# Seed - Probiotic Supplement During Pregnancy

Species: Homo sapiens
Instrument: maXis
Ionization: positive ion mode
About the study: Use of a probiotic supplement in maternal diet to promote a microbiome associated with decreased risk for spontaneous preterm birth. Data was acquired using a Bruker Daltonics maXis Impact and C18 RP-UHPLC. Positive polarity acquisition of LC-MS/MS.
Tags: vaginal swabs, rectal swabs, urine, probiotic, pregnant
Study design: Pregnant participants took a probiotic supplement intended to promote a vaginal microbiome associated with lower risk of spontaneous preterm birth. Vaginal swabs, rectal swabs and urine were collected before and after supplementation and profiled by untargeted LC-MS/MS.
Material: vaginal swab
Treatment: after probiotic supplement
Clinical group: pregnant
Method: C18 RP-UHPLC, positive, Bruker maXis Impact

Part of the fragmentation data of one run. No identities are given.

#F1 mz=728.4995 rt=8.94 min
strong (>30%): 728.501
medium (5-30%): 726.493 726.162 725.971 725.831 725.492 724.972
weak (<5%): 726.838

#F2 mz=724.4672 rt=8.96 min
strong (>30%): 724.478
medium (5-30%): 337.102

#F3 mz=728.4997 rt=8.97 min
strong (>30%): 728.499
medium (5-30%): 726.171 725.834 725.497
weak (<5%): 726.847 726.502 724.962 184.890

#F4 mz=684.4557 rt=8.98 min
strong (>30%): 684.453
medium (5-30%): 681.452 680.939 661.954 661.443
weak (<5%): 337.104

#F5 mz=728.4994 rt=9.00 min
strong (>30%): 728.500
weak (<5%): 726.839 726.496 726.158 725.836 725.502 724.974 724.409

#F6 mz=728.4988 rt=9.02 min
strong (>30%): 728.499
weak (<5%): 726.503 726.166 725.833 725.494 725.431 337.105

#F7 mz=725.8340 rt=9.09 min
strong (>30%): 725.831
medium (5-30%): 723.394 337.104

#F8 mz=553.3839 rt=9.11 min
strong (>30%): 553.380 550.630
medium (5-30%): 551.636
weak (<5%): 190.899

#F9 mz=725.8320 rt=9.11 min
strong (>30%): 725.834 723.396
medium (5-30%): 184.886

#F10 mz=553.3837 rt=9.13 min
strong (>30%): 553.381 550.628
medium (5-30%): 551.636

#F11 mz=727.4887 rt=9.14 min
strong (>30%): 727.493 725.831 725.500

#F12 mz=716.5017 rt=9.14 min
strong (>30%): 714.477 713.977 713.475
medium (5-30%): 714.982 554.870 505.339 467.809 447.290 445.274 438.289 284.815 115.072
weak (<5%): 561.360 525.345 503.313 438.797 429.280 371.233

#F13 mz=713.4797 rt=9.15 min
strong (>30%): 713.475
weak (<5%): 690.470 621.436 505.327 184.886 175.132

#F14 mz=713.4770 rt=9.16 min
strong (>30%): 713.475
medium (5-30%): 690.977
weak (<5%): 690.469 496.337 387.238 115.073

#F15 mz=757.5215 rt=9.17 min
strong (>30%): 757.519
weak (<5%): 286.820 184.074 175.132

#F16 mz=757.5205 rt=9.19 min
strong (>30%): 757.521
weak (<5%): 621.429 215.146 184.076

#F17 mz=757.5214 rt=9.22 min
strong (>30%): 757.521
weak (<5%): 284.811

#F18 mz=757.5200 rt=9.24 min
strong (>30%): 757.521
medium (5-30%): 757.011 756.513
weak (<5%): 757.863 757.814

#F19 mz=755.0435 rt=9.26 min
strong (>30%): 563.367 505.352 487.312 284.814 117.090 115.076

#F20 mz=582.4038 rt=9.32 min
strong (>30%): 582.404
weak (<5%): 80.945

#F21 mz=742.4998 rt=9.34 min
strong (>30%): 742.498
medium (5-30%): 719.997
weak (<5%): 719.508 679.451 563.365 445.270 231.155 157.101

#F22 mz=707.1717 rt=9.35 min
strong (>30%): 707.171
weak (<5%): 431.088 373.099 371.093 362.026 359.063 359.028 358.066 357.065 356.069 355.067 343.019 342.015 299.063 285.016 283.048 281.052 267.002 225.061 223.061 184.073 99.080

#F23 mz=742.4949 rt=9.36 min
strong (>30%): 742.494
weak (<5%): 721.002 720.010 387.236

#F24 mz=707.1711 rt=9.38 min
strong (>30%): 707.170
medium (5-30%): 184.074
weak (<5%): 365.137 357.063 355.070 299.072 284.811 283.053 281.052 184.887 157.123 80.946

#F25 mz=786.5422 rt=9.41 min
strong (>30%): 786.542
weak (<5%): 284.816

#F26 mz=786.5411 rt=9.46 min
strong (>30%): 786.541
weak (<5%): 284.812

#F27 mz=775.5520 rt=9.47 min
strong (>30%): 737.505 679.460 621.422 563.377 505.337 447.292 389.251 233.174 175.132 157.103 117.090 115.074 99.078
medium (5-30%): 622.415 506.336 448.302 445.279 390.250 331.206 313.198 186.123 157.122

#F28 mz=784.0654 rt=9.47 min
strong (>30%): 781.203 778.670 737.516 726.168 679.478 447.297 342.772

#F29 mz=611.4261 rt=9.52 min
strong (>30%): 611.424 609.340
medium (5-30%): 608.333
weak (<5%): 356.063

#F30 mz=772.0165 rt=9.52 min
strong (>30%): 772.018
medium (5-30%): 679.461 563.372 505.332 447.294 445.272 389.249 313.195 233.175 175.130 157.120 117.088 115.075
weak (<5%): 737.501 735.475 621.410 561.358 503.339 387.239 284.814 99.077 81.033
